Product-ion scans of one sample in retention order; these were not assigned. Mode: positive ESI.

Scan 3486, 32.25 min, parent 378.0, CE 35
```
310.0,"100"
```

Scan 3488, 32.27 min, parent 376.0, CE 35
```
308.0,"100"
```

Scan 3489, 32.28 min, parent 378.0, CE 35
```
310.0,"100"
```

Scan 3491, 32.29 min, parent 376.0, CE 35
```
308.0,"100"
```

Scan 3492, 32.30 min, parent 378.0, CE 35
```
310.0,"100"
```

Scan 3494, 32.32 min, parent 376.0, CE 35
```
308.0,"100"
```

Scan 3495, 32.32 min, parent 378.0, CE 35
```
310.0,"100"
```

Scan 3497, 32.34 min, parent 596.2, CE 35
```
287.1,"95";
288.1,"100";
330.2,"2";
431.1,"1";
432.1,"3";
433.1,"2";
434.1,"4";
449.2,"16";
450.1,"24";
464.1,"3";
559.2,"1";
560.1,"6";
577.3,"2";
578.2,"4"
```

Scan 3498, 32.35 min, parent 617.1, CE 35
```
309.1,"6";
331.1,"100";
455.3,"2";
471.1,"25";
472.3,"1";
589.2,"6";
599.0,"2"
```

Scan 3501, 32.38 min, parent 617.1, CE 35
```
309.0,"7";
331.1,"100";
443.1,"2";
455.2,"1";
471.1,"22";
472.2,"1";
473.4,"1";
589.2,"7";
599.0,"2"
```

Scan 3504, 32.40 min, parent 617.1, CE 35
```
309.0,"7";
331.1,"100";
443.2,"1";
462.2,"1";
471.1,"27";
589.2,"6";
599.3,"2"
```

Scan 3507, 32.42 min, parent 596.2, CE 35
```
287.1,"100";
288.1,"52";
329.1,"2";
431.1,"2";
432.1,"1";
432.9,"1";
433.9,"2";
449.1,"18";
450.1,"14"
```

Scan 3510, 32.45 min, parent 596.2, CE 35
```
287.1,"100";
288.1,"50";
329.2,"2";
431.1,"2";
432.3,"2";
433.1,"2";
434.0,"1";
449.1,"18";
450.1,"16"
```

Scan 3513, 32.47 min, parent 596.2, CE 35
```
287.1,"100";
288.1,"58";
329.2,"2";
431.1,"2";
432.1,"2";
433.0,"2";
433.9,"2";
449.0,"16";
450.0,"16"
```

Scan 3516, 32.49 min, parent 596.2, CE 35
```
287.1,"100";
288.1,"56";
329.1,"2";
431.1,"2";
432.4,"2";
434.0,"2";
449.1,"18";
450.0,"14";
577.3,"1"
```

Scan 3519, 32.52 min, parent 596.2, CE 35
```
287.1,"100";
288.1,"49";
329.1,"2";
431.1,"1";
432.2,"2";
433.0,"2";
433.9,"1";
449.0,"16";
450.1,"14"
```

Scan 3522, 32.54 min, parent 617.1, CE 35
```
309.0,"6";
331.2,"100";
332.2,"1";
443.3,"1";
471.1,"27";
589.3,"8";
599.1,"2"
```

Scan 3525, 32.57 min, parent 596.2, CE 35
```
287.1,"100";
288.1,"48";
329.2,"1";
431.0,"2";
432.1,"3";
433.0,"1";
434.0,"1";
449.0,"17";
450.1,"11";
559.1,"2";
560.2,"1";
577.1,"1"
```

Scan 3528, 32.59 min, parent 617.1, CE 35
```
185.2,"1";
243.2,"1";
309.1,"5";
331.1,"100";
443.2,"1";
471.2,"23";
589.2,"6";
599.3,"2"
```

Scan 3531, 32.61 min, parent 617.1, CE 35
```
243.2,"1";
309.2,"6";
331.1,"100";
332.2,"1";
471.2,"26";
589.2,"6";
599.1,"2"
```

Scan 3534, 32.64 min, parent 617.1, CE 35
```
309.1,"5";
331.1,"100";
332.2,"1";
471.2,"26";
589.1,"7";
599.4,"2"
```

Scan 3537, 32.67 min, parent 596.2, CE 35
```
287.1,"100";
288.2,"90";
382.6,"15";
383.4,"18";
384.4,"14";
385.6,"14";
397.3,"17";
434.1,"30";
449.1,"16";
450.1,"29";
480.3,"22";
560.2,"33";
577.5,"18";
578.2,"39"
```

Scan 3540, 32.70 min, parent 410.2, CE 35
```
231.1,"100";
255.2,"3";
273.1,"7";
279.1,"1";
297.2,"7";
321.2,"4";
339.2,"4";
357.0,"6";
375.0,"7";
392.9,"7"
```

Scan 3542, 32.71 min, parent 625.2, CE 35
```
195.1,"2";
317.1,"100";
381.3,"7";
395.3,"12";
413.3,"38";
415.3,"2";
450.2,"3";
461.1,"3";
471.2,"4";
479.0,"35";
581.4,"3";
589.1,"3";
593.4,"5";
607.2,"97"
```

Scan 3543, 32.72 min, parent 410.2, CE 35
```
231.1,"100";
255.2,"3";
273.1,"8";
279.1,"1";
297.2,"8";
321.2,"5";
339.1,"5";
357.2,"6";
375.0,"8";
392.4,"1";
393.1,"5"
```

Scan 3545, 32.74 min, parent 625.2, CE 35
```
302.2,"1";
317.1,"100";
359.2,"2";
381.2,"2";
395.2,"6";
412.5,"1";
413.3,"17";
415.1,"1";
450.3,"1";
461.1,"3";
462.7,"1";
479.0,"27";
593.3,"6";
607.3,"40"
```

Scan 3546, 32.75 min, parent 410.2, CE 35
```
231.1,"100";
255.1,"3";
273.1,"9";
279.2,"1";
297.1,"7";
321.1,"5";
339.1,"4";
357.0,"6";
375.1,"8";
392.4,"1";
393.0,"6"
```

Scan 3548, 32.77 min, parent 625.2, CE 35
```
317.1,"100";
381.2,"1";
395.2,"3";
412.7,"2";
413.4,"5";
461.1,"2";
462.9,"1";
479.1,"21";
593.3,"1";
607.3,"15"
```

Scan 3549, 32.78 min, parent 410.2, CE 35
```
231.1,"100";
255.2,"3";
273.1,"7";
279.1,"1";
297.1,"7";
321.1,"5";
339.1,"4";
357.1,"6";
375.0,"7";
393.0,"6"
```

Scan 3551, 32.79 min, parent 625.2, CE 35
```
317.1,"100";
413.2,"2";
461.1,"2";
462.9,"2";
479.0,"19";
607.3,"8"
```

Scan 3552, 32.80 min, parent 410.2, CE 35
```
231.2,"100";
255.2,"2";
273.2,"8";
279.2,"1";
297.2,"6";
321.2,"5";
339.1,"4";
357.0,"6";
375.1,"7";
392.9,"8"
```

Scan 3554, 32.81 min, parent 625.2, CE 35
```
317.1,"100";
359.1,"1";
413.2,"2";
461.2,"2";
462.9,"2";
479.0,"17";
607.2,"5"
```

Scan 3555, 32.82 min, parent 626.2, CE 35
```
317.1,"83";
318.1,"100";
381.2,"5";
395.4,"7";
413.3,"23";
414.3,"6";
450.3,"4";
462.1,"4";
479.3,"11";
480.2,"23";
593.3,"4";
594.2,"3";
607.3,"51";
608.3,"27"
```

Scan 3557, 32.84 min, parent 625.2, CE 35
```
317.1,"100";
461.1,"2";
462.8,"2";
478.4,"1";
479.0,"14";
607.2,"3"
```

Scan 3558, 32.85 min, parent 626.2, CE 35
```
317.1,"84";
318.1,"100";
381.2,"2";
395.2,"4";
413.3,"15";
414.2,"4";
462.2,"3";
463.7,"3";
478.5,"3";
479.3,"12";
480.2,"21";
593.2,"3";
607.3,"31";
608.3,"15"
```

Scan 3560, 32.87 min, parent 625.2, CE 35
```
317.1,"100";
413.3,"1";
461.1,"2";
462.8,"2";
479.0,"16";
607.3,"3"
```

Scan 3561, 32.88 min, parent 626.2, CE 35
```
317.1,"100";
318.1,"80";
359.1,"2";
360.2,"3";
381.3,"2";
395.3,"4";
413.2,"11";
414.2,"3";
461.1,"3";
462.1,"3";
479.0,"13";
480.1,"20";
607.3,"27";
608.3,"12"
```

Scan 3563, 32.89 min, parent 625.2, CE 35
```
317.1,"100";
359.1,"1";
413.3,"2";
461.1,"2";
462.8,"2";
479.0,"15";
607.3,"4"
```

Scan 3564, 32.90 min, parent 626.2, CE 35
```
317.1,"99";
318.1,"100";
381.3,"4";
395.2,"8";
413.3,"28";
414.2,"8";
450.2,"3";
462.1,"4";
478.5,"3";
479.4,"17";
480.1,"18";
593.3,"6";
607.3,"55";
608.3,"31"
```

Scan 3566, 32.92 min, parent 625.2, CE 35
```
302.1,"1";
317.1,"100";
359.1,"1";
413.4,"2";
461.2,"1";
462.8,"2";
478.9,"15";
607.3,"5"
```

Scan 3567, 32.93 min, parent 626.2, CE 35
```
317.1,"87";
318.2,"100";
381.2,"8";
395.3,"11";
413.2,"50";
414.3,"14";
450.2,"5";
479.1,"9";
480.1,"25";
593.3,"9";
594.4,"6";
607.3,"89";
608.3,"56";
609.3,"8"
```

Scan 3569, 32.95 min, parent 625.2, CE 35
```
317.1,"100";
395.3,"2";
413.2,"5";
461.1,"2";
462.8,"2";
479.0,"17";
607.3,"11"
```

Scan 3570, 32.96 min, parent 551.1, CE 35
```
303.1,"100";
345.2,"3";
533.1,"4"
```

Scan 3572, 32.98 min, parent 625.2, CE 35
```
195.1,"1";
302.2,"1";
317.1,"100";
359.2,"2";
381.3,"3";
395.2,"6";
412.7,"3";
413.4,"12";
415.4,"1";
461.3,"2";
462.9,"2";
479.1,"16";
593.5,"3";
607.3,"36"
```

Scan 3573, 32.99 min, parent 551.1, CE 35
```
303.1,"100";
345.2,"4";
533.1,"5"
```

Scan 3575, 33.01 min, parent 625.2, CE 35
```
195.1,"3";
317.2,"77";
381.3,"9";
395.2,"14";
412.3,"4";
413.2,"42";
415.3,"3";
448.3,"3";
450.3,"3";
461.2,"2";
479.1,"17";
581.4,"2";
593.3,"10";
607.3,"100"
```

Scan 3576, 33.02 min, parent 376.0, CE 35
```
307.9,"100"
```

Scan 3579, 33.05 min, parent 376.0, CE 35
```
308.0,"100"
```

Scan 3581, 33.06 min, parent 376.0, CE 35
```
308.0,"100"
```

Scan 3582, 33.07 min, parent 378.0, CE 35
```
310.0,"100"
```

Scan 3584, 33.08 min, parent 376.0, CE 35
```
308.0,"100"
```

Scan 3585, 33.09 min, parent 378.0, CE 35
```
310.0,"100"
```

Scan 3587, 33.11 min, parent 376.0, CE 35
```
308.0,"100"
```

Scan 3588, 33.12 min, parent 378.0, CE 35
```
310.0,"100"
```

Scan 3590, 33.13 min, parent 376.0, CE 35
```
308.0,"100"
```

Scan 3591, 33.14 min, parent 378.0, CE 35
```
310.0,"100"
```

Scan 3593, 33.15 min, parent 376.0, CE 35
```
308.0,"100"
```

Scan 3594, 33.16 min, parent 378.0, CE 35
```
310.0,"100"
```

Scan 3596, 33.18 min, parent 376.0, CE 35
```
308.0,"100"
```

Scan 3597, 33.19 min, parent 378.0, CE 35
```
310.0,"100"
```

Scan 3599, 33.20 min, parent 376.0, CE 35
```
308.0,"100"
```

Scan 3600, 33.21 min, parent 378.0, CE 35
```
310.0,"100"
```

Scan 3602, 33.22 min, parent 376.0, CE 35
```
308.0,"100"
```

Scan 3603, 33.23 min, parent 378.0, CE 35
```
310.0,"100"
```

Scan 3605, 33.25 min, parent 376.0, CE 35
```
307.9,"100"
```

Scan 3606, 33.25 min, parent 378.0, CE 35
```
310.0,"100"
```

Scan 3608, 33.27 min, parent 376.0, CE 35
```
308.0,"100"
```

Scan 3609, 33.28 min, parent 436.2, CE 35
```
195.3,"19";
224.2,"11";
234.3,"10";
275.2,"12";
291.1,"11";
307.2,"11";
355.3,"15";
374.2,"100";
375.2,"15";
376.2,"14";
382.9,"10";
404.2,"13";
418.3,"41";
426.8,"12"
```

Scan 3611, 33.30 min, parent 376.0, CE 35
```
308.0,"100"
```

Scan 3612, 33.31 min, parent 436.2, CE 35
```
195.2,"35";
292.2,"11";
321.4,"12";
355.1,"13";
373.5,"18";
374.3,"100";
376.3,"15";
392.6,"22";
393.4,"15";
394.3,"14";
404.3,"18";
418.2,"44";
421.2,"13";
427.2,"18"
```

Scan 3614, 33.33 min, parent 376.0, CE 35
```
308.0,"100"
```

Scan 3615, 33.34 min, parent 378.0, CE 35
```
310.0,"100"
```

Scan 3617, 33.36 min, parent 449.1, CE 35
```
287.1,"100";
431.0,"2"
```

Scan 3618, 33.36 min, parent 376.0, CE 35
```
308.0,"100"
```

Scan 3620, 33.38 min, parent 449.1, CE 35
```
287.1,"100";
431.1,"1"
```

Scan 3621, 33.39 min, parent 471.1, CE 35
```
185.0,"94";
207.2,"1";
308.1,"3";
309.0,"100";
389.8,"2";
443.2,"8";
452.5,"1";
453.3,"2";
455.8,"2"
```

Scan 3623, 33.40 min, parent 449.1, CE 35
```
287.1,"100";
431.1,"1"
```

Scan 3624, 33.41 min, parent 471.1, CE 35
```
185.1,"85";
309.1,"100";
389.5,"1";
443.2,"7"
```

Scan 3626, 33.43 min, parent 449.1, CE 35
```
287.1,"100";
431.1,"1"
```

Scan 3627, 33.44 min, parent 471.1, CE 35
```
185.1,"99";
308.4,"8";
309.1,"100";
427.2,"2";
443.2,"7";
453.0,"2";
455.2,"1"
```

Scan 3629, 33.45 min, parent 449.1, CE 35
```
287.1,"100";
431.1,"1"
```

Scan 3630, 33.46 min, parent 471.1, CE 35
```
185.1,"100";
309.0,"99";
389.1,"1";
443.2,"6";
453.5,"2"
```

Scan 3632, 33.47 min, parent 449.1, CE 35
```
287.1,"100";
431.1,"2"
```

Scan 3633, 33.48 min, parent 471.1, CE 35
```
185.1,"100";
207.1,"1";
291.3,"1";
309.0,"99";
427.1,"1";
443.1,"7";
453.3,"2"
```

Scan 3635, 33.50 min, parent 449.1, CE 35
```
287.1,"100";
431.1,"1"
```

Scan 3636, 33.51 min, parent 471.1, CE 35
```
185.0,"90";
207.1,"1";
291.2,"3";
309.1,"100";
389.6,"2";
427.1,"2";
443.2,"6";
453.1,"2";
455.1,"1"
```

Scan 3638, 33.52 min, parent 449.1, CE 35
```
287.1,"100";
431.2,"2"
```

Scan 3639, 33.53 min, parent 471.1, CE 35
```
185.1,"88";
291.2,"6";
309.1,"100";
321.1,"1";
389.5,"2";
427.3,"1";
443.2,"7";
452.4,"1";
453.1,"3"
```

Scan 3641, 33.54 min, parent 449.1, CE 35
```
287.1,"100";
431.1,"2"
```

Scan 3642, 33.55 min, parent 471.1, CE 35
```
185.1,"90";
291.2,"8";
293.2,"1";
309.1,"100";
389.4,"2";
425.0,"1";
427.3,"2";
443.3,"7";
453.3,"4"
```

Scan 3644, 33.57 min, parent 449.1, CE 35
```
287.1,"100";
431.1,"2"
```

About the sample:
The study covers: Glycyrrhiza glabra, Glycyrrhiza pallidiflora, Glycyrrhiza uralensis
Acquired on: LTQ-FT (Thermo Fisher Scientific)
Sample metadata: tissue: leaf; isolate: KDRI2022_SE34_GP0001; organism: Glycyrrhiza pallidiflora
Project: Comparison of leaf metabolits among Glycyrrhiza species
